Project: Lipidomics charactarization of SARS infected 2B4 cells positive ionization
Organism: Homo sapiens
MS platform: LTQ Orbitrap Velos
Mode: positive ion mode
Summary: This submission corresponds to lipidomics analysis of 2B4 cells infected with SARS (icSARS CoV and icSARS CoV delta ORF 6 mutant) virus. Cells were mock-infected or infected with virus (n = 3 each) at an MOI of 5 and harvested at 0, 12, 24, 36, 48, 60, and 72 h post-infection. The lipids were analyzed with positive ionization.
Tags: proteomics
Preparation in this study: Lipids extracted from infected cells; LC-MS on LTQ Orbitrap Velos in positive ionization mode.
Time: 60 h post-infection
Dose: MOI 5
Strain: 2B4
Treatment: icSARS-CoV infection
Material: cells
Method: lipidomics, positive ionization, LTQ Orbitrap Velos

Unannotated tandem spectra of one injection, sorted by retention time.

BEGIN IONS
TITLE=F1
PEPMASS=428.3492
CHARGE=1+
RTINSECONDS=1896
355.2084 100
299.1476 94
411.3078 29
243.0660 21
410.2868 14
288.2238 8
341.0458 7
353.3285 6
372.2375 4
318.9064 3
END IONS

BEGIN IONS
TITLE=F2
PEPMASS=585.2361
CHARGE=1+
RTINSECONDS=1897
529.3195 100
568.1048 60
340.1232 13
211.1346 13
341.2999 12
473.2434 10
566.5881 4
END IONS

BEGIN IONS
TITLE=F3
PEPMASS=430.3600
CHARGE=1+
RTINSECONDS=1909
311.2650 100
357.1795 23
356.3540 15
300.1415 15
301.1249 14
412.3951 8
413.2184 7
320.8850 3
342.0524 3
END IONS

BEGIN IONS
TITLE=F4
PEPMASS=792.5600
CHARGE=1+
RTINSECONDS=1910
607.5270 100
606.5946 20
605.5537 14
183.9599 12
774.5414 6
608.2400 5
651.5352 4
END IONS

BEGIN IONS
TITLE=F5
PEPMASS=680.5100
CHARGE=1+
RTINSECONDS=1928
184.0160 100
185.0080 29
186.0118 12
624.3782 6
END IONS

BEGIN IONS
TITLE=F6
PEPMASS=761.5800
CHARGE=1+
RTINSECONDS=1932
183.9998 100
761.5902 39
507.4196 38
506.4190 28
185.0225 18
607.5526 14
743.5831 9
576.5937 6
620.5062 5
508.4227 4
END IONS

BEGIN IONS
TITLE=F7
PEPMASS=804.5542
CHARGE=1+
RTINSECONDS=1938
605.5438 100
184.0081 31
619.5562 28
786.5988 8
606.1569 5
END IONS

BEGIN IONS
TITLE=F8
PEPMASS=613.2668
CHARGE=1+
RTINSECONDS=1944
596.1554 100
239.1650 38
339.9428 14
327.2725 4
557.2981 3
END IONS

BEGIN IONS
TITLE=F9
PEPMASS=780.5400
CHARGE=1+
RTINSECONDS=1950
184.0005 100
547.3696 65
548.3475 31
184.9863 23
529.3361 14
530.3467 7
186.0034 7
END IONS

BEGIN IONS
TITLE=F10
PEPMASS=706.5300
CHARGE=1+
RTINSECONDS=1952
184.0024 100
339.9553 27
349.3099 19
184.9808 18
650.3593 12
580.1968 9
594.2069 9
608.2078 8
566.1220 8
186.0016 8
END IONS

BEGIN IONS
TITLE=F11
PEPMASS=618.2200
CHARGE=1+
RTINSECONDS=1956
341.2578 100
562.3736 83
600.4713 75
601.2739 60
599.5145 46
342.2983 28
280.1167 27
561.4090 21
339.3214 15
582.4317 14
END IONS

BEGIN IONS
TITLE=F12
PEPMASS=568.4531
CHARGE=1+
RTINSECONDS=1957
298.2574 100
512.2627 19
297.1285 6
550.4282 5
END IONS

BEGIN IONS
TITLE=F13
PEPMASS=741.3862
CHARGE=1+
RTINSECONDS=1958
724.3552 100
723.7046 31
183.9984 19
617.4460 17
600.5700 12
605.5136 8
706.3634 6
365.2471 6
722.7578 6
378.2132 5
END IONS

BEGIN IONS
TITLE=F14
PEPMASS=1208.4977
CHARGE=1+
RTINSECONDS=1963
1190.9772 100
1189.7860 58
1005.6295 49
1191.8047 36
1110.7166 27
264.1934 25
296.3165 23
559.0865 22
661.6546 22
902.5557 22
END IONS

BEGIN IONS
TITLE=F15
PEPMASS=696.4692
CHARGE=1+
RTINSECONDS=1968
516.4557 100
679.4473 53
534.4764 44
640.3815 16
518.4875 11
504.4863 6
262.1920 5
517.0679 5
678.5239 5
END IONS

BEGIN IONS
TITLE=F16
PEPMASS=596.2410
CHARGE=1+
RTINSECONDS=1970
239.1675 100
339.9480 64
578.4466 15
311.2332 14
579.3737 14
540.3530 13
227.1462 9
539.3223 6
312.2224 6
577.6602 5
END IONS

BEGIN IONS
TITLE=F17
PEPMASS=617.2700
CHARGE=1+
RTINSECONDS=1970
600.2655 100
599.6564 25
241.2131 19
240.1915 15
239.1835 14
341.3087 13
342.0792 8
343.0159 8
598.6784 7
561.4146 4
END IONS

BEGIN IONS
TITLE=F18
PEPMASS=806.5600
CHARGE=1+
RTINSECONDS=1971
183.9926 100
607.5460 40
621.5544 18
788.5576 18
184.9748 17
606.5499 10
605.5334 6
186.0705 5
665.5508 4
619.5845 3
END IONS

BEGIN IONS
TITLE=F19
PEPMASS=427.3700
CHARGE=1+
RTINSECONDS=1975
315.2243 100
185.0676 39
269.1647 30
297.1485 25
203.0607 14
341.1855 7
287.1809 6
129.0094 4
END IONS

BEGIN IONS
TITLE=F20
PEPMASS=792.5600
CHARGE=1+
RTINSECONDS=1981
607.5958 100
606.6041 18
605.6070 12
184.0231 10
774.5510 4
END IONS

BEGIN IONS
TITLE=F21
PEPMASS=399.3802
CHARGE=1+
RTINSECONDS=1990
299.1331 100
343.0969 99
381.2926 70
307.2432 31
111.0487 28
199.0083 15
125.1099 14
325.3302 14
97.0780 14
344.0558 13
END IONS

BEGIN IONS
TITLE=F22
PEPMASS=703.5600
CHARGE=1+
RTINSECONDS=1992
184.0130 100
184.9797 24
685.6199 18
185.9482 13
END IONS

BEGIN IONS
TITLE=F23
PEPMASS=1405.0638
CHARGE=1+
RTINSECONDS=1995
887.5709 100
704.5171 74
701.5554 69
718.6267 7
807.6995 3
END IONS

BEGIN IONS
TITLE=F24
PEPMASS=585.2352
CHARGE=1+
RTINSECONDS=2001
529.3474 100
568.2187 46
211.1462 11
567.5751 9
473.2686 9
339.9906 8
530.0156 4
END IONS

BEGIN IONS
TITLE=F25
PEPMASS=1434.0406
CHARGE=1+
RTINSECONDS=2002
730.5369 100
704.5199 89
744.5328 12
718.6053 12
1375.0126 7
887.5703 4
913.6968 4
END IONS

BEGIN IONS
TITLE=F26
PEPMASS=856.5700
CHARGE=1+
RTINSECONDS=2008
183.9950 100
185.0045 20
838.6759 16
657.6492 12
671.5823 10
769.4919 6
776.4153 4
837.7039 4
856.5766 4
186.0018 4
END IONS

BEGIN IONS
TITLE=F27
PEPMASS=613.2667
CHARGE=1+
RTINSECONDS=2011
596.1767 100
239.1730 42
339.9729 15
END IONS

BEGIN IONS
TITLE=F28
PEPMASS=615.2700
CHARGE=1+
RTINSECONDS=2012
598.1362 100
239.1799 25
240.2039 11
341.9085 8
241.2840 8
341.2456 6
339.9577 4
606.9485 4
END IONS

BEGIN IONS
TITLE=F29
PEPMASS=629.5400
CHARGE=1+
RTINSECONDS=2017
341.2753 100
342.2735 39
345.2410 26
343.2737 22
271.2059 12
289.1908 8
611.4662 7
573.3928 6
267.2221 6
555.5278 4
END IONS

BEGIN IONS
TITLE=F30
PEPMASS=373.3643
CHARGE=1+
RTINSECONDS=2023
355.2880 100
93.0135 75
281.2910 9
317.2859 9
357.0449 8
316.3228 5
197.1416 4
356.1880 3
END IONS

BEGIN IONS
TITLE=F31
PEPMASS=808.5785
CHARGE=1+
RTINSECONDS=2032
183.9687 100
790.5478 88
482.3170 25
650.4100 21
649.4848 13
678.4376 9
667.5139 8
621.4377 6
537.3536 6
666.5048 6
END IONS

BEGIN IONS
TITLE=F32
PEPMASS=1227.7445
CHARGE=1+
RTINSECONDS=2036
1209.7821 100
844.6413 58
1024.6112 36
1006.5933 35
520.5383 33
900.6048 24
753.5965 21
1164.7646 20
862.7944 15
1064.7253 13
END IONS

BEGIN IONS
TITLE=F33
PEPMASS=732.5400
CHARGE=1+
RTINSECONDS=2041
184.0348 100
185.0279 28
186.0192 11
END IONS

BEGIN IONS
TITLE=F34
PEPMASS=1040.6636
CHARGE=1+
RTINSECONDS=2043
1022.6721 100
536.4835 18
860.7043 10
878.7068 8
518.5496 4
554.5254 4
END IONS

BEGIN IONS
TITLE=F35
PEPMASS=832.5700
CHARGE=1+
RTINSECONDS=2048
184.0264 100
185.0111 19
647.6288 12
814.6203 12
773.6431 6
186.0164 5
633.6406 4
END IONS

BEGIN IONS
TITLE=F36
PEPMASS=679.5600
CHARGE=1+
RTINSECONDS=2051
184.0334 100
661.4593 67
623.3892 42
185.0226 24
186.0338 7
567.3325 5
605.3916 5
607.4052 5
END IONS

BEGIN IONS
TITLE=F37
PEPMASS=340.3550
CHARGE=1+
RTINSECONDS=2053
322.3010 100
265.2540 48
304.2907 43
323.2963 29
247.2080 29
266.2400 22
95.0787 15
284.2243 15
305.2674 14
248.2197 13
END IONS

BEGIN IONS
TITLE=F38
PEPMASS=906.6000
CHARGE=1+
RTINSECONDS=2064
888.6876 100
646.5610 68
889.6307 50
645.5770 34
184.1038 33
887.6917 29
283.1868 25
846.5311 22
522.5077 20
832.6364 15
END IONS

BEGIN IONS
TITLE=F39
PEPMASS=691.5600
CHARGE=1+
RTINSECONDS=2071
184.0030 100
184.9957 36
673.5872 21
186.0286 15
550.5095 3
END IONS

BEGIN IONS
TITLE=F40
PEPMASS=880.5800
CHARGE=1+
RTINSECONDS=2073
556.5500 100
184.0043 40
718.5460 17
862.5468 16
821.5628 11
538.6310 9
621.5731 8
793.4379 4
695.6691 4
681.7233 4
END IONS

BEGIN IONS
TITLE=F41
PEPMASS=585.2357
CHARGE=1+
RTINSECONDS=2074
568.0675 100
529.3346 43
211.1397 22
339.9648 15
269.1728 5
549.5084 4
566.3891 4
473.3444 4
END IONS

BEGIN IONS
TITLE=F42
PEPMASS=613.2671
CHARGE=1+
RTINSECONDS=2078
596.1270 100
239.1649 41
339.9522 15
557.3504 5
327.3279 4
596.7692 3
END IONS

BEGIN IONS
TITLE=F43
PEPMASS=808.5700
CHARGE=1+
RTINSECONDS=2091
183.9882 100
184.9668 17
649.4396 13
650.4340 10
790.5262 8
678.4580 7
667.5482 6
185.9649 5
621.5229 4
537.3251 3
END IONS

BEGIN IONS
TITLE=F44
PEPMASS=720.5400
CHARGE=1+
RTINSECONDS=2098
183.9947 100
184.9944 23
362.1985 15
185.9962 8
702.5347 7
359.2327 4
END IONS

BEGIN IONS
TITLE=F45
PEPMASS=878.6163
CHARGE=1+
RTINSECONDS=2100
860.5866 100
819.5060 44
536.5071 23
579.5878 17
605.5270 14
577.5064 13
695.5169 8
861.7666 8
578.5514 6
820.5045 6
END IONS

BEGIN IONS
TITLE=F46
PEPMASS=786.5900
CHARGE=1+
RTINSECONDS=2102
183.9926 100
768.6087 24
601.4985 24
645.5582 12
482.3513 9
184.9657 8
727.4763 7
522.3794 5
185.9960 4
END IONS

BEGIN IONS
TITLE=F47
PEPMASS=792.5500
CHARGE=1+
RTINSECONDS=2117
607.5532 100
183.9807 64
651.5112 34
606.5726 19
605.5513 14
774.5499 5
END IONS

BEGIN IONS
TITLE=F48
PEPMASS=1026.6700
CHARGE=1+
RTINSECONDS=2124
1008.6815 100
846.6581 12
520.6094 11
864.6186 11
522.5798 9
540.6544 7
521.6274 6
684.6200 6
702.6320 5
863.6456 5
END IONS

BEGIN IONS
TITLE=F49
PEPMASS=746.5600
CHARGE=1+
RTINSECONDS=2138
184.0310 100
185.0262 23
388.2362 17
186.0180 9
728.4811 6
386.2058 6
605.5452 5
359.2374 4
END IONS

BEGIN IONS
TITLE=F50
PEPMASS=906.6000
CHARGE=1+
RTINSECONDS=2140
888.6491 100
646.5928 66
889.8098 24
183.9778 18
721.6676 17
847.7006 17
606.5635 14
645.5868 13
870.7008 13
607.6793 12
END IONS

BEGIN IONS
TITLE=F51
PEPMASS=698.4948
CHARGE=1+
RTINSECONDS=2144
681.5027 100
518.5315 15
680.6042 14
536.6053 6
298.2815 5
642.5309 5
639.4920 5
END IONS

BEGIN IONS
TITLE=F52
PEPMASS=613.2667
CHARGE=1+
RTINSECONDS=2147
596.1852 100
239.1739 42
557.3494 22
339.9552 14
327.2593 5
595.0001 4
END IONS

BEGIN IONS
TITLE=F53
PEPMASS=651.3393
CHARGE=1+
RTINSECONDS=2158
634.1972 100
295.2429 79
595.3563 47
321.9782 37
277.2162 8
341.2782 3
539.2595 3
END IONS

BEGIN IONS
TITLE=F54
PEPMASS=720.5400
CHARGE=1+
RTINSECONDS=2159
184.0224 100
336.1910 64
385.2595 30
185.0193 29
702.4899 16
186.0282 11
362.2085 6
364.2538 5
END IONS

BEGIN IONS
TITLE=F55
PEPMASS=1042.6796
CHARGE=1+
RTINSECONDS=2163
556.5132 100
880.6229 37
538.5519 22
718.6595 22
1024.8024 4
END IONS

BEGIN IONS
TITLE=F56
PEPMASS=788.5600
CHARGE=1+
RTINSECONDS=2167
603.5496 100
647.5103 59
184.0143 40
534.4642 17
770.6044 7
522.3656 4
END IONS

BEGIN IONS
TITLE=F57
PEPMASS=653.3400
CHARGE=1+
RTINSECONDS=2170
636.2029 100
295.2412 38
323.9643 17
297.2605 16
597.3998 16
296.2443 14
321.9900 12
323.0043 6
341.2686 6
634.6149 5
END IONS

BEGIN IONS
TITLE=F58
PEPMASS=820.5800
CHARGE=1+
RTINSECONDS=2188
184.0137 100
635.6038 63
634.6094 12
633.6008 8
802.4600 8
761.4503 5
549.4968 4
END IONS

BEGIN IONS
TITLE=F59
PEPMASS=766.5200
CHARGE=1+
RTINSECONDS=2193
625.5135 100
707.4774 12
184.0038 11
624.5302 11
623.4960 10
626.2344 4
END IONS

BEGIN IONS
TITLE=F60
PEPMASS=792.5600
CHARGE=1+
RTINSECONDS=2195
607.5919 100
651.5601 32
184.0294 24
606.6050 18
605.5765 14
733.4926 10
774.6500 7
401.2735 3
END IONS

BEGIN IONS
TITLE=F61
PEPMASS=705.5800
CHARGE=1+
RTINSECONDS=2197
184.0183 100
185.0178 32
687.5832 16
186.0229 13
END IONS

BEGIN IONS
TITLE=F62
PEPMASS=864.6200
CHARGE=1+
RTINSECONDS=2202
846.6472 100
522.5330 19
521.5280 13
540.5482 12
520.5021 7
679.5412 6
728.5417 5
539.6054 3
END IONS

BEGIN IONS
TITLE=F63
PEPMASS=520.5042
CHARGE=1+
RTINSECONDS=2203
502.4996 100
264.2351 41
503.4501 6
490.5212 6
282.2625 4
280.2313 3
END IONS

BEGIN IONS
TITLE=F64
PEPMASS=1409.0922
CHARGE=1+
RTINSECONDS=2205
889.6135 100
706.5483 85
703.5813 69
888.8561 10
720.5385 9
704.5837 9
705.5797 8
887.6494 4
717.6518 4
END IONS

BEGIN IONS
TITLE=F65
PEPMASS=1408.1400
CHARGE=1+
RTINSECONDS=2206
704.5933 100
887.6680 76
703.5664 58
705.5905 53
888.6598 53
886.6711 27
686.6597 3
END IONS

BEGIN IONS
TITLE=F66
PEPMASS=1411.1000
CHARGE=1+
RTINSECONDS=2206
890.6101 100
707.5505 77
891.6274 74
704.5865 68
706.5495 49
708.5591 45
889.6278 44
705.5846 40
703.5756 40
721.5403 8
END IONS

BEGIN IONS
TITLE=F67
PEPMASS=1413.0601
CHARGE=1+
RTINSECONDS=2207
707.5450 100
706.5612 98
721.5774 14
720.5750 13
890.6722 8
889.6044 6
1354.0411 5
708.5516 4
892.6206 4
891.6360 4
END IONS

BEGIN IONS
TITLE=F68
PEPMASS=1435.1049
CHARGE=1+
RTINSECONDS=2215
915.6307 100
732.5574 71
703.5588 52
746.5862 9
914.8315 4
731.5931 3
704.5944 3
END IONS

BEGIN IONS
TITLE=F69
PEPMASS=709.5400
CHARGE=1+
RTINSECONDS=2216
184.0116 100
185.0068 43
186.0129 32
187.0197 5
END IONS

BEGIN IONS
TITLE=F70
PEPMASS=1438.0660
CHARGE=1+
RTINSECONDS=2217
732.5725 100
706.5665 95
746.6216 14
720.5728 13
917.6508 7
915.6903 7
1379.0996 7
734.5775 6
733.5243 5
916.6423 5
END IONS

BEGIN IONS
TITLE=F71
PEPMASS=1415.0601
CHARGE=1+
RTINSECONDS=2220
708.5460 100
707.5504 98
706.5594 46
709.5430 44
722.5402 15
721.5580 14
891.6083 9
1356.0140 8
723.5628 6
720.5872 5
END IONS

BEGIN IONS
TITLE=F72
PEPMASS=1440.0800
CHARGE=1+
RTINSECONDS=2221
733.5762 100
707.5408 87
706.5160 69
734.5668 67
732.5420 61
708.5356 58
721.5689 15
747.5875 14
1381.0388 13
748.5773 9
END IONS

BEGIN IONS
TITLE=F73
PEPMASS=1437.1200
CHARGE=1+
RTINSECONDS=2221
916.6296 100
917.6472 91
733.5707 78
704.5894 57
734.5571 52
915.5848 45
703.5830 43
732.5747 40
705.5880 34
747.6183 10
END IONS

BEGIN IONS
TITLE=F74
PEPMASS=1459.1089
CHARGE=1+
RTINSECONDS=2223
939.6404 100
756.5609 69
703.5848 49
770.5930 8
END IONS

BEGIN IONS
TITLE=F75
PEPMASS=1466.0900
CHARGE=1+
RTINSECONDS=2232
733.5816 100
734.5728 63
732.5980 62
747.5715 16
748.6057 10
746.5679 7
1407.1943 7
760.6188 6
916.6273 5
917.6276 5
END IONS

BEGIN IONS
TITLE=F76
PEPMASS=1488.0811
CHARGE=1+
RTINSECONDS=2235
782.5955 100
706.5735 82
756.5731 76
732.5696 64
796.5687 14
720.5552 13
770.6463 12
1429.1124 12
707.5772 9
746.6851 8
END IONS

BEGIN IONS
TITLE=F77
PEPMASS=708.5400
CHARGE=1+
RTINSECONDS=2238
184.0723 100
185.0759 25
186.0766 12
124.9991 4
END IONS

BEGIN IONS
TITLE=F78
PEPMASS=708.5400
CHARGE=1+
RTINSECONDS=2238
184.0056 100
184.9958 32
185.9969 14
END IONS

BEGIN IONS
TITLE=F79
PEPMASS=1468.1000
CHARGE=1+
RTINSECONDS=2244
734.5468 100
735.5685 83
733.5414 81
948.5996 34
736.5566 31
764.5550 27
765.5587 27
732.5156 26
947.6344 19
703.6521 17
END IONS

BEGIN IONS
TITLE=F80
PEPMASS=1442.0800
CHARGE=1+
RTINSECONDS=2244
184.0720 100
185.0757 19
186.0762 10
END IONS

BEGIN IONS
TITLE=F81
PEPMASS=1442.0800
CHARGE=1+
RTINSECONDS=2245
734.5959 100
708.5587 92
735.5831 78
707.5662 69
733.5802 69
709.5518 62
736.5706 31
706.5966 28
710.5942 21
732.5914 20
END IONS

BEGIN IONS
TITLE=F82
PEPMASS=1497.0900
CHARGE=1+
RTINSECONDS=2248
765.5721 100
764.5896 96
732.5634 92
733.5757 84
778.5928 13
779.5836 12
747.6218 11
746.5695 11
1438.1080 7
790.6052 6
END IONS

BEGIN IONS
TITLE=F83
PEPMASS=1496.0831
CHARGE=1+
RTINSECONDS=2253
764.5607 100
732.5523 79
746.5671 13
778.5814 12
915.6195 7
1437.0515 5
790.5909 5
947.5688 4
706.5192 4
END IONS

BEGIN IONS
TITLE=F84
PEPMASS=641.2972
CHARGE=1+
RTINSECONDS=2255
624.2782 100
267.2427 70
340.0179 22
623.5123 14
584.3684 10
585.3879 5
249.2206 4
END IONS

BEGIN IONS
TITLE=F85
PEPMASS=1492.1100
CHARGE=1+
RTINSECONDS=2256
759.5609 100
733.5549 93
760.5703 76
732.5522 62
758.5545 61
734.5250 54
773.5856 16
747.5863 14
774.5803 12
1433.0138 11
END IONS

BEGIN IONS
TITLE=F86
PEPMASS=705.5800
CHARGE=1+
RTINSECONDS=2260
184.0289 100
185.0165 32
687.6060 18
186.0282 10
END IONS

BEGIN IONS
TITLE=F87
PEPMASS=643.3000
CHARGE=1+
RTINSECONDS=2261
626.2778 100
267.2017 42
269.2470 16
625.5080 15
268.2233 14
341.9768 13
340.0386 7
340.9893 6
END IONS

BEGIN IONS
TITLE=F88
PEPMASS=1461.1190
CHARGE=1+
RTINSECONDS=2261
941.6371 100
758.5759 82
703.5931 58
772.6035 9
732.5432 7
915.6835 7
729.5747 7
717.5928 4
728.5449 4
942.3624 3
END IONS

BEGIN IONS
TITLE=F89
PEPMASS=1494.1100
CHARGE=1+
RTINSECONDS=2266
760.5999 100
734.5754 87
761.6005 74
733.5767 65
735.5517 60
759.5922 57
762.5712 37
732.5458 24
758.5703 21
736.5370 19
END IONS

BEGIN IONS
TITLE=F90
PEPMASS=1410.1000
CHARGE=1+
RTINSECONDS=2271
678.5831 100
890.6548 99
706.5474 83
732.5651 81
889.6548 81
704.6144 64
707.5976 64
703.6206 53
746.5922 15
692.5731 15
END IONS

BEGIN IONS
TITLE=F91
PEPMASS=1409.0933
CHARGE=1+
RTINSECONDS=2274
889.6448 100
706.5890 74
703.6063 60
720.5710 9
704.6414 4
733.6702 4
732.6479 4
888.8387 4
677.5685 3
890.3647 3
END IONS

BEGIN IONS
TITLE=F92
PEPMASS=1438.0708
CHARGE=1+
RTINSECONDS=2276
733.5673 100
732.5760 84
707.5532 82
706.5493 81
747.6254 14
721.5729 12
720.5626 12
1380.0522 10
746.5815 10
916.6617 8
END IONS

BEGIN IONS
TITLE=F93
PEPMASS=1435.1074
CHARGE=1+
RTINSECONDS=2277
915.6078 100
732.5662 73
703.5793 56
746.5613 7
717.6118 3
END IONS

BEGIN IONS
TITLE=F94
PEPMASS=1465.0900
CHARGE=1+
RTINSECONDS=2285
733.5814 100
732.5887 98
746.5906 15
747.6000 14
759.6261 7
916.6288 6
915.6462 6
1406.1335 6
758.7517 6
707.6144 5
END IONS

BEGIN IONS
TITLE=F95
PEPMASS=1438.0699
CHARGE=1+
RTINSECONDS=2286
732.5569 100
706.5587 93
746.5854 14
720.5845 12
915.7096 7
1379.0859 7
889.6523 4
END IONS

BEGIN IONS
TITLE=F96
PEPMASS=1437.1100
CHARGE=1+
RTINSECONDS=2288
733.5901 100
916.6501 81
732.6813 57
917.7330 54
704.6505 54
705.6843 46
734.6156 43
915.6813 41
703.6471 22
758.6515 14
END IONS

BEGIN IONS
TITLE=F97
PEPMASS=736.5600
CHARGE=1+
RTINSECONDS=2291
184.0169 100
185.0014 31
186.0070 31
187.0066 9
595.5944 3
END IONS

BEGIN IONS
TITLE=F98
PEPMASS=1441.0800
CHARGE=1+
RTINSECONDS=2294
734.5964 100
733.5881 100
707.5870 97
708.5643 83
735.5751 46
706.5619 42
709.5901 38
732.5690 33
721.6097 14
722.5621 13
END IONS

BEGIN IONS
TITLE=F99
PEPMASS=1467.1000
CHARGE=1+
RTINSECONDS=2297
734.5723 100
733.5684 93
735.5682 41
732.5739 39
747.5853 13
748.5817 13
1408.0677 7
749.6345 5
707.5821 5
759.5998 5
END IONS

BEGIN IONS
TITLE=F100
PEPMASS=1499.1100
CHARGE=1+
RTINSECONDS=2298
767.6202 100
766.6124 88
732.5875 56
733.5693 50
746.6102 9
781.6162 9
1440.1884 8
747.6580 8
780.6880 7
916.7043 6
END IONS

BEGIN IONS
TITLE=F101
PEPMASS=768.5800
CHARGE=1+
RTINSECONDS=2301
184.0241 100
185.0298 27
627.5386 13
186.0232 9
END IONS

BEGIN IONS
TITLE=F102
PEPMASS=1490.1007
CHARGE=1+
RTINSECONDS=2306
758.5885 100
732.5753 99
746.6790 15
772.6448 12
1431.1312 7
915.7329 6
941.6354 5
END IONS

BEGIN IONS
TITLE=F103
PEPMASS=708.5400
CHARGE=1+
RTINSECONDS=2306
184.0238 100
185.0085 32
186.0247 13
652.3779 3
END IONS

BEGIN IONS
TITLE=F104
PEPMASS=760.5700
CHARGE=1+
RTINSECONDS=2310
184.0263 100
185.0264 26
186.0137 12
END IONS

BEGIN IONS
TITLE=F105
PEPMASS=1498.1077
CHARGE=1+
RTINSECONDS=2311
766.6106 100
732.5731 51
780.6007 11
746.6836 10
915.6637 7
792.5806 5
1439.1487 4
765.7520 3
949.6979 3
END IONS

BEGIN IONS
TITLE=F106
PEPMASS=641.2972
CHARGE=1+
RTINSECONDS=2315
624.1991 100
267.2086 64
339.9777 23
249.1981 4
END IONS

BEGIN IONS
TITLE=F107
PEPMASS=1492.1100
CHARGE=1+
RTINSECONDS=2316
759.5828 100
733.5699 100
760.5751 66
732.5634 63
758.5968 60
734.5698 55
773.6130 15
747.6047 12
1433.0728 11
746.6315 8
END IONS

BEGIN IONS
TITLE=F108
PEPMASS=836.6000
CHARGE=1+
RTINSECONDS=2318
184.0061 100
651.5544 36
185.0016 20
186.0069 5
END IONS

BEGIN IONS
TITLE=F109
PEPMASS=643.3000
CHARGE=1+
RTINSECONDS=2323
626.1841 100
267.2441 36
269.2404 14
341.9706 13
268.2620 12
340.9893 4
340.0609 4
END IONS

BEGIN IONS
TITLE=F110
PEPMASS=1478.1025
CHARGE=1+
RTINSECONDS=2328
758.6172 100
720.5760 85
746.5695 18
732.6166 14
734.6061 13
772.6365 12
1419.1676 6
941.7666 5
903.7446 5
760.3492 4
END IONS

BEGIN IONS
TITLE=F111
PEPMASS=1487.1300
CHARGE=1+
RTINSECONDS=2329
782.5771 100
965.6482 87
705.6056 57
796.5958 10
967.6571 8
784.6810 7
704.6186 5
783.5715 5
703.5883 5
966.6320 4
END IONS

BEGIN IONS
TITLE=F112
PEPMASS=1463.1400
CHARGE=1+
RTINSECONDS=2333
941.6488 100
758.6104 99
705.6116 66
772.6229 10
719.7247 4
759.6935 4
942.6687 3
END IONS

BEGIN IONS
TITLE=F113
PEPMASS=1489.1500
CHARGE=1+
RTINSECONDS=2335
967.7065 100
784.5861 91
705.5994 63
783.5934 37
966.6482 22
706.6229 22
782.6351 18
707.6481 8
798.6509 7
730.5734 6
END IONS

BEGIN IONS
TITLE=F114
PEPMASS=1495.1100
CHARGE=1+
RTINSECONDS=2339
736.6366 100
737.6357 83
759.6632 76
758.6206 72
735.6728 43
734.6566 42
762.6702 41
790.7438 39
760.6650 36
761.6801 34
END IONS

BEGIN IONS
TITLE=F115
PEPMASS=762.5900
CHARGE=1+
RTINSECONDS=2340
184.0194 100
186.0063 19
185.0173 18
577.5252 9
621.5612 6
186.9941 5
END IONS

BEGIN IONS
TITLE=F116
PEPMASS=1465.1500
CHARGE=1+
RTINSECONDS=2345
759.6071 100
942.6711 77
706.6101 68
943.6658 64
758.6029 63
760.6046 52
707.5889 41
705.6463 36
732.5673 31
733.5544 28
END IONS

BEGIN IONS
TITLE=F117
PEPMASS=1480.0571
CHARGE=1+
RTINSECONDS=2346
759.6716 100
760.6107 93
721.6109 88
720.6138 69
758.5947 63
722.7157 52
748.6627 23
1421.2310 21
734.6221 20
746.6917 18
END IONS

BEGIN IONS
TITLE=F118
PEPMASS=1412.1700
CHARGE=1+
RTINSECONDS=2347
706.6214 100
707.6220 52
705.6206 49
890.6752 49
889.6663 46
888.6626 17
720.6772 5
END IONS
